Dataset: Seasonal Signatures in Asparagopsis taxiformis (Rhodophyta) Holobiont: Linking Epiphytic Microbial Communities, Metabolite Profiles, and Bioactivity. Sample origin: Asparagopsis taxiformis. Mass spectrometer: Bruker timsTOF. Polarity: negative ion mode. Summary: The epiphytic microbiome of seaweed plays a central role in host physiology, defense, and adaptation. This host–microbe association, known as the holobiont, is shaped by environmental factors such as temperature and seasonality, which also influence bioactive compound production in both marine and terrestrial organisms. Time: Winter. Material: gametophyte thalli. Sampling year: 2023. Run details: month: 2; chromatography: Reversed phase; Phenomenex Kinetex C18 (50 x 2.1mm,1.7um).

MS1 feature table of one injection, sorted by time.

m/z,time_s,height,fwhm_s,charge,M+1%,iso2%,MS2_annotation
465.3592,570,1.9e4,6,-,-,-,
284.2617,570,7.6e3,17,1,18,-,
491.3748,570,6.7e3,6,-,-,-,
638.2714,570,4.5e3,13,-,-,-,
323.2598,570,4.2e3,17,-,-,-,
658.2780,572,8.5e4,11,1,26,-,
672.2938,572,5.5e4,11,1,30,5,
652.2875,572,1.0e4,11,1,34,-,
488.2577,572,6.5e3,11,-,-,-,
612.2721,572,5.6e3,11,-,-,-,
305.2494,572,4.3e3,9,-,-,-,
242.1766,574,2.3e4,11,1,15,-,
765.4834,576,2.3e4,8,1,45,-,
720.2949,576,9.5e3,11,1,33,-,
450.8744,576,8.4e3,6,-,-,-,
328.2867,576,8.1e3,11,-,-,-,
734.3105,576,4.8e3,11,-,-,-,
470.9694,576,4.2e3,11,-,-,-,
157.1237,579,1.3e4,15,-,-,-,
854.8413,579,9.6e3,7,-,-,-,
295.2649,581,1.4e5,13,1,23,-,
567.3910,581,1.0e4,9,1,38,-,
339.3275,583,1.2e4,13,1,31,-,
223.0286,583,7.4e3,9,-,-,-,
498.8603,585,2.5e4,8,-,-,-,
369.3014,585,2.0e4,9,1,24,-,
496.8624,585,1.2e4,8,-,-,-,
500.8585,585,1.2e4,8,-,-,-,
476.2762,587,6.7e3,16,1,36,-,
282.2808,587,6.2e3,13,1,25,-,
188.9058,587,4.4e3,21,-,-,-,
782.8888,587,4.3e3,9,-,-,-,
686.3091,589,1.7e5,16,1,31,6,
700.3247,589,1.1e5,16,1,32,6,
516.2889,589,1.7e4,16,1,32,-,
640.3034,589,1.2e4,16,1,33,-,
496.2830,589,6.4e3,18,1,35,-,
556.3015,589,5.0e3,16,1,35,-,
680.3185,589,4.8e3,20,1,34,-,
345.0157,589,3.9e3,13,-,-,-,
658.2778,591,1.5e5,11,1,29,5,
672.2935,591,1.0e5,11,1,31,5,
488.2573,591,1.9e4,11,1,26,-,
612.2727,591,1.8e4,11,1,27,-,
365.3429,591,1.0e4,13,1,25,-,
405.0374,591,8.8e3,15,-,-,-,
448.2451,591,8.7e3,11,1,26,-,
468.2510,591,7.8e3,11,-,-,-,
332.2973,591,7.0e3,16,1,25,-,
391.0218,591,6.4e3,15,-,-,-,
652.2869,591,5.7e3,11,-,-,-,
648.2492,591,5.3e3,11,1,32,40,
305.0038,591,5.3e3,11,-,-,-,
528.2699,591,5.2e3,11,-,-,-,
304.2663,591,4.2e3,11,-,-,-,
473.2820,593,3.6e3,11,-,-,-,
283.2647,594,9.4e5,9,1,19,2,
613.5605,594,2.4e4,9,1,41,-,
757.6571,594,4.3e3,7,-,-,-,
581.4065,598,1.0e4,6,-,-,-,
395.2442,598,7.2e3,9,-,-,-,
750.8974,602,3.7e3,13,-,-,-,
445.3689,603,4.1e4,9,1,32,-,
949.6097,603,3.5e3,11,1,49,-,
326.2706,607,5.2e3,9,-,-,-,
626.2715,607,4.8e3,13,-,-,-,
720.2945,611,2.0e4,11,1,32,-,
328.2862,611,1.5e4,9,-,-,-,
734.3097,611,9.3e3,9,1,35,-,
332.7282,611,3.7e3,28,-,-,-,
465.3078,611,3.7e3,77,1,44,-,
179.0718,611,3.5e3,8,-,-,-,
456.2738,613,3.8e3,8,-,-,-,
124.9245,615,1.1e4,13,-,-,-,
126.9221,615,1.1e4,9,-,-,-,
405.2863,615,9.0e3,66,1,32,-,
441.2630,615,5.5e3,62,1,40,-,
309.2805,617,2.6e4,9,1,32,-,
311.2959,617,1.6e4,8,-,-,-,
451.2935,617,1.1e4,116,-,-,-,
389.3095,619,2.4e5,79,1,28,6,
395.3895,619,2.4e4,28,1,29,6,
375.2939,620,9.4e4,75,1,31,6,
686.3085,622,8.6e4,17,1,31,-,
700.3244,622,5.0e4,17,-,-,-,
832.3241,622,5.0e3,34,1,43,-,
625.5055,624,9.6e3,34,1,41,-,
611.4894,624,3.5e3,36,1,58,-,
655.4215,626,1.2e5,9,1,43,11,
297.2803,626,1.1e4,7,-,-,-,
522.3928,626,9.6e3,100,-,-,-,
323.2956,626,5.4e3,15,-,-,-,
365.2652,626,5.0e3,54,-,-,-,
519.3911,630,2.8e5,104,-,-,-,
668.3185,632,4.1e4,11,1,30,6,
682.3337,632,2.7e4,11,1,35,-,
662.3277,632,7.1e3,9,1,36,-,
648.3119,632,6.5e3,19,1,34,-,
759.5244,632,5.0e3,11,1,48,-,
182.9889,632,4.7e3,156,-,-,-,
218.8312,632,3.6e3,148,-,-,-,
329.2886,634,1.2e5,47,1,25,6,
479.3739,634,7.7e3,15,1,26,-,
475.1847,634,6.3e3,7,-,-,-,
216.8332,634,5.0e3,150,-,-,-,
417.3407,635,1.1e4,50,1,34,-,
463.3431,635,4.0e3,6,-,-,-,
607.4576,637,3.9e3,21,1,49,-,
344.2811,639,1.5e4,15,1,29,-,
736.2894,639,1.5e4,13,1,32,-,
720.2951,639,9.5e3,7,-,-,-,
734.3099,639,7.7e3,30,-,-,-,
750.3045,639,4.7e3,17,1,43,-,
621.4776,639,4.2e3,38,1,37,-,
351.2034,639,4.0e3,128,-,-,-,
365.2848,639,3.5e3,17,-,-,-,
326.2706,641,6.8e4,9,1,21,-,
112.9857,641,2.8e4,109,-,-,-,
282.2806,641,1.5e4,11,1,19,-,
690.2836,641,1.1e4,17,1,36,-,
726.2605,641,6.2e3,13,1,33,47,
689.5803,643,4.1e4,84,-,-,-,
179.0717,643,9.0e3,8,-,-,-,
732.2947,643,7.7e3,9,1,44,-,
831.6755,643,7.4e3,87,-,-,-,
409.3114,643,3.8e3,8,-,-,-,
509.3622,645,1.1e5,80,1,38,47,
653.4593,645,1.5e4,68,1,49,51,
477.3588,645,1.4e4,17,1,33,-,
715.6101,645,1.2e4,75,-,-,-,
447.3483,645,1.1e4,8,-,-,-,
785.5422,645,4.1e3,9,1,53,-,
449.2948,647,5.7e4,105,1,38,-,
162.9827,647,2.2e4,7,-,-,-,
587.3398,647,2.1e4,81,-,-,-,
172.9107,647,2.1e4,7,-,-,-,
534.1779,647,1.1e4,7,-,-,-,
611.3301,647,8.8e3,57,-,-,-,
534.3030,647,6.4e3,7,-,-,-,
196.8431,647,5.7e3,13,-,-,-,
821.6469,647,5.1e3,57,1,70,61,
241.0748,647,5.1e3,67,-,-,-,
198.8398,647,3.4e3,11,-,-,-,
365.1646,649,1.6e4,83,1,34,16,
623.4539,649,1.0e4,13,-,-,-,
536.1751,649,7.0e3,7,-,-,-,
549.3838,649,5.2e3,74,-,-,-,
452.2950,649,3.6e3,108,-,-,-,
718.3154,650,9.8e5,17,1,32,6,
704.2999,650,4.7e5,17,1,31,5,
312.2914,650,2.6e5,17,1,22,2,
694.2712,650,1.0e5,13,1,29,37,
336.3276,650,8.1e4,7,1,24,-,
677.5502,650,7.9e4,57,1,55,52,
305.1979,650,6.4e4,83,1,23,-,
641.5738,650,4.9e4,53,1,54,18,
423.0279,650,4.8e4,17,1,12,-,
396.3489,650,1.7e4,7,1,31,-,
598.2758,650,1.4e4,15,1,30,-,
701.5436,650,6.2e3,53,-,-,-,
172.9583,650,6.0e3,24,-,-,-,
578.2698,650,5.6e3,15,1,30,-,
232.9253,650,4.2e3,13,-,-,-,
569.3295,650,4.1e3,63,1,41,43,
638.2879,650,4.0e3,17,1,39,-,
719.5520,650,3.4e3,28,1,54,-,
1175.7769,652,2.7e4,15,1,79,34,
551.3632,652,2.1e4,53,1,42,22,
409.0122,652,1.2e4,17,1,11,-,
589.3378,652,1.1e4,74,1,36,14,
580.3600,652,1.0e4,93,1,47,-,
588.3421,652,8.6e3,83,-,-,-,
705.5860,652,6.5e3,51,1,44,33,
612.3320,652,4.0e3,63,1,63,-,
1173.7617,652,3.5e3,17,1,75,-,
473.3856,654,3.5e5,64,1,35,12,
654.3030,654,7.8e4,8,1,29,5,
533.3526,654,5.6e4,57,1,45,20,
484.3063,654,5.1e4,9,1,26,-,
239.0780,654,4.0e4,83,1,19,-,
785.6700,654,3.0e4,64,1,61,28,
677.4496,654,8.9e3,47,1,57,31,
1119.7144,654,4.6e3,9,1,69,-,
737.4708,654,4.4e3,49,1,56,-,
359.0148,654,4.2e3,9,-,-,-,
501.4168,654,4.0e3,66,-,-,-,
548.4253,654,3.9e3,89,-,-,-,
533.4068,656,2.4e5,57,1,41,14,
701.5944,656,2.0e5,55,1,54,22,
462.3598,656,4.0e4,8,1,31,-,
593.3743,656,2.9e4,53,1,44,22,
791.5451,656,1.6e4,26,1,45,42,
729.6264,656,8.0e3,55,1,61,23,
509.2621,656,5.8e3,120,-,-,-,
597.3685,656,4.9e3,57,1,51,-,
479.3053,656,4.0e3,51,1,47,-,
523.1258,656,4.0e3,11,-,-,-,
761.5773,656,3.9e3,72,-,-,-,
702.5472,656,3.6e3,17,-,-,-,
497.3286,656,3.6e3,8,-,-,-,
539.3267,656,3.6e3,55,-,-,-,
815.5896,658,5.5e4,22,1,50,14,
835.5582,658,3.7e4,11,1,52,16,
801.5736,658,3.6e4,24,1,48,15,
821.5424,658,2.4e4,11,1,53,16,
811.5138,658,1.0e4,11,1,50,49,
328.2859,658,8.4e3,9,-,-,-,
663.4883,658,6.6e3,99,-,-,-,
466.0336,658,6.3e3,9,-,-,-,
452.0182,658,5.5e3,9,-,-,-,
221.0674,658,4.6e3,71,-,-,-,
755.5682,658,4.0e3,29,1,56,-,
561.4384,658,4.0e3,53,1,45,-,
915.5999,660,1.7e5,8,1,63,20,
662.3285,660,4.5e4,9,1,32,-,
648.3127,660,3.7e4,9,1,33,-,
961.6047,660,3.2e4,7,1,57,21,
668.3193,660,2.9e4,11,1,33,-,
951.5762,660,2.8e4,7,1,60,47,
682.3343,660,2.1e4,11,1,31,-,
380.7147,660,1.4e4,47,-,-,-,
547.4225,660,9.0e3,83,-,-,-,
307.1960,660,5.6e3,74,-,-,-,
723.4546,660,3.9e3,88,1,62,-,
520.3935,662,1.1e5,104,1,33,-,
617.4828,662,9.8e4,81,1,52,23,
913.5844,662,1.0e4,7,-,-,-,
493.3903,662,6.6e3,7,-,-,-,
580.3057,662,4.5e3,11,-,-,-,
299.0449,662,3.6e3,100,-,-,-,
687.5790,664,1.8e5,84,1,54,-,
311.2964,664,2.5e4,9,-,-,-,
579.3580,664,2.3e4,89,-,-,-,
873.5040,664,5.1e3,21,1,56,24,
187.8771,664,4.2e3,47,-,-,-,
141.0171,664,3.5e3,55,-,-,-,
116.9286,665,8.5e5,44,-,-,-,
117.9288,665,9.7e4,45,-,-,-,
690.5808,665,1.5e4,82,1,30,11,
161.1006,665,8.2e3,57,-,-,-,
114.9342,667,4.1e4,45,-,-,-,
680.6207,667,3.0e4,27,1,50,15,
461.3636,667,2.5e4,17,-,-,-,
337.3120,667,2.5e4,8,1,23,-,
726.6260,667,1.9e4,29,1,49,19,
740.6413,667,1.5e4,27,1,53,20,
130.9444,667,1.2e4,41,1,15,-,
172.9107,667,8.9e3,10,-,-,-,
242.7907,667,8.1e3,7,-,-,-,
158.9394,667,7.0e3,40,-,-,-,
163.0768,667,6.5e3,14,-,-,-,
240.7926,667,5.7e3,7,-,-,-,
100.9264,667,5.6e3,46,-,-,-,
716.5995,669,2.0e4,35,1,58,43,
559.2836,669,1.8e4,7,1,31,-,
543.2702,669,1.8e4,7,-,-,-,
623.4537,669,1.8e4,8,1,39,-,
545.2684,669,1.8e4,7,-,-,-,
557.2852,669,1.6e4,7,1,30,-,
798.5570,669,7.6e3,23,1,63,28,
115.9208,669,5.8e3,63,-,-,-,
832.6778,669,5.3e3,88,-,-,-,
172.8432,669,3.9e3,79,-,-,-,
434.3093,670,4.0e4,7,1,27,-,
353.3434,670,5.8e3,10,1,29,-,
529.4635,672,4.7e4,27,1,38,9,
100.9337,672,2.9e4,73,-,-,-,
459.3487,672,1.3e4,7,-,-,-,
364.3228,672,5.3e3,7,-,-,-,
101.9338,672,4.0e3,71,-,-,-,
664.4908,674,3.9e3,97,-,-,-,
481.3328,675,4.7e4,7,1,32,-,
282.2808,677,1.4e5,10,1,20,2,
483.3484,677,5.4e4,7,1,34,6,
460.3445,677,3.6e4,9,-,-,-,
672.2743,677,2.8e4,10,1,36,-,
185.0612,677,1.8e4,7,-,-,-,
519.3261,677,5.3e3,7,-,-,-,
686.3095,679,6.3e5,11,1,30,6,
700.3252,679,3.5e5,11,1,31,6,
676.2804,679,3.9e4,10,1,30,36,
516.2888,679,2.7e4,11,1,31,-,
640.3037,679,2.0e4,10,1,27,-,
476.2764,679,1.3e4,10,1,28,-,
496.2827,679,1.0e4,11,1,37,-,
405.0373,679,7.6e3,11,-,-,-,
556.3019,679,7.4e3,11,1,27,-,
391.0218,679,7.0e3,11,-,-,-,
680.3192,679,6.4e3,11,1,36,-,
536.2953,679,4.1e3,11,-,-,-,
305.0037,679,3.9e3,11,-,-,-,
332.2970,681,4.4e3,11,-,-,-,
430.1616,685,3.7e4,7,1,24,-,
674.2898,685,4.5e3,12,-,-,-,
497.3408,686,1.1e4,8,1,31,38,
483.3257,686,5.6e3,6,1,32,-,
720.2962,687,5.0e3,19,1,32,-,
461.3641,689,2.4e4,8,1,33,-,C29H49O4-
196.9022,693,7.4e3,58,-,-,-,
238.9124,694,8.5e3,23,-,-,-,
236.9165,695,1.1e4,22,-,-,-,
198.8976,696,1.1e4,38,-,-,-,
201.8933,699,5.2e3,14,-,-,-,
318.8857,699,4.1e3,13,-,-,-,
118.9248,700,3.6e4,14,-,-,-,
200.8933,700,2.9e4,14,-,-,-,
122.9697,700,2.1e4,11,-,-,-,
216.8543,700,1.2e4,43,-,-,-,
180.9411,700,4.7e3,16,-,-,-,
119.9245,700,3.5e3,14,-,-,-,
418.8112,700,3.5e3,14,-,-,-,
278.8717,702,1.1e4,15,-,-,-,
178.9453,702,6.2e3,17,-,-,-,
174.8874,702,5.0e3,20,-,-,-,
137.8920,702,4.3e3,18,-,-,-,
511.1824,702,3.7e3,12,1,41,-,
276.8752,703,4.3e4,18,-,-,-,
136.8920,703,3.4e4,26,-,-,-,
256.8471,703,5.6e3,19,-,-,-,
132.9004,703,5.1e3,28,-,-,-,
134.8948,704,9.6e4,29,-,-,-,
277.8751,704,9.3e3,18,-,-,-,
416.8149,704,4.2e3,16,-,-,-,
135.8950,705,1.2e4,32,-,-,-,
226.8307,705,1.2e4,30,-,-,-,
690.2839,708,7.3e3,20,1,32,-,
354.8538,709,3.6e3,28,-,-,-,
274.8801,710,4.5e3,18,-,-,-,
352.8613,715,5.3e3,23,-,-,-,
246.8985,715,4.7e3,19,-,-,-,
286.8912,716,4.1e3,19,-,-,-,
138.9106,718,5.5e3,51,-,-,-,
244.8753,723,8.3e3,47,-,-,-,
194.9061,724,4.4e4,75,-,-,-,
284.8679,724,4.7e3,43,-,-,-,
176.8956,725,6.1e3,59,-,-,-,
195.9062,728,8.6e3,65,-,-,-,
456.8042,728,4.5e3,31,-,-,-,
178.9031,729,4.5e3,56,-,-,-,
390.8322,729,3.8e3,40,-,-,-,
506.8331,730,9.0e3,31,-,-,-,
416.8424,730,3.8e3,42,-,-,-,
367.8833,731,5.1e3,27,1,30,-,
228.9322,732,1.9e4,48,-,-,-,
347.8870,732,6.1e3,23,-,-,-,
400.8685,733,2.8e4,32,1,10,-,
440.8611,733,1.3e4,32,-,-,-,
824.7251,733,3.4e3,24,-,-,-,
312.9147,734,1.1e4,46,-,-,-,
612.7978,734,6.9e3,24,-,-,-,
350.8397,734,4.5e3,35,-,-,-,
350.8706,734,4.0e3,42,-,-,-,
188.9396,735,2.7e4,56,-,-,-,
334.8969,735,2.6e4,39,-,-,-,
294.9043,735,2.0e4,40,-,-,-,
206.9502,735,1.4e4,52,-,-,-,
141.0171,735,4.9e3,123,-,-,-,
100.9858,736,8.5e3,57,-,-,-,
546.8257,736,4.7e3,29,-,-,-,
140.9783,736,4.5e3,42,-,-,-,
144.9756,741,7.7e3,72,-,-,-,
272.8838,741,5.4e3,87,-,-,-,
456.8350,741,3.5e3,33,-,-,-,
162.9603,743,3.9e3,48,-,-,-,
222.9153,805,4.1e3,59,-,-,-,
394.8516,812,3.7e3,49,-,-,-,
328.8806,815,3.8e3,51,-,-,-,
440.8608,819,4.6e3,35,-,-,-,
140.9783,819,3.9e3,42,-,-,-,
144.9651,820,3.5e3,18,-,-,-,
221.0675,822,6.0e3,11,-,-,-,
301.0526,822,4.4e3,12,-,-,-,
299.0449,822,3.5e3,13,-,-,-,
239.0781,823,3.7e4,10,1,16,8,
261.0601,823,8.5e3,11,1,19,-,
293.1764,825,5.3e4,6,1,20,-,
236.1059,825,1.6e4,6,1,17,-,
221.1547,825,9.3e3,7,-,-,-,
220.1473,825,6.6e3,6,-,-,-,
315.1582,825,5.2e3,5,-,-,-,
244.8752,831,6.7e3,40,-,-,-,
178.9032,831,4.9e3,42,-,-,-,
277.1844,834,6.4e3,8,-,-,-,
235.1218,837,1.1e4,7,-,-,-,
221.1548,837,7.8e3,7,-,-,-,
292.1926,837,5.7e3,5,-,-,-,
291.2000,839,4.3e3,6,-,-,-,
339.2002,849,3.4e3,6,-,-,-,
199.1702,858,4.1e3,6,-,-,-,
136.8918,860,3.5e3,50,-,-,-,
365.1641,861,9.4e3,33,1,31,20,
305.1977,865,2.6e4,35,1,23,-,
444.2442,865,4.0e3,25,-,-,-,
389.3093,866,1.5e4,34,1,31,-,
474.3874,866,4.7e3,29,1,36,-,
407.2655,867,2.7e4,36,1,32,11,
701.5939,867,3.5e3,32,1,63,-,
533.4063,868,6.2e3,31,1,40,-,
329.2885,869,1.7e4,35,1,30,-,
509.3618,869,7.8e3,28,1,37,-,
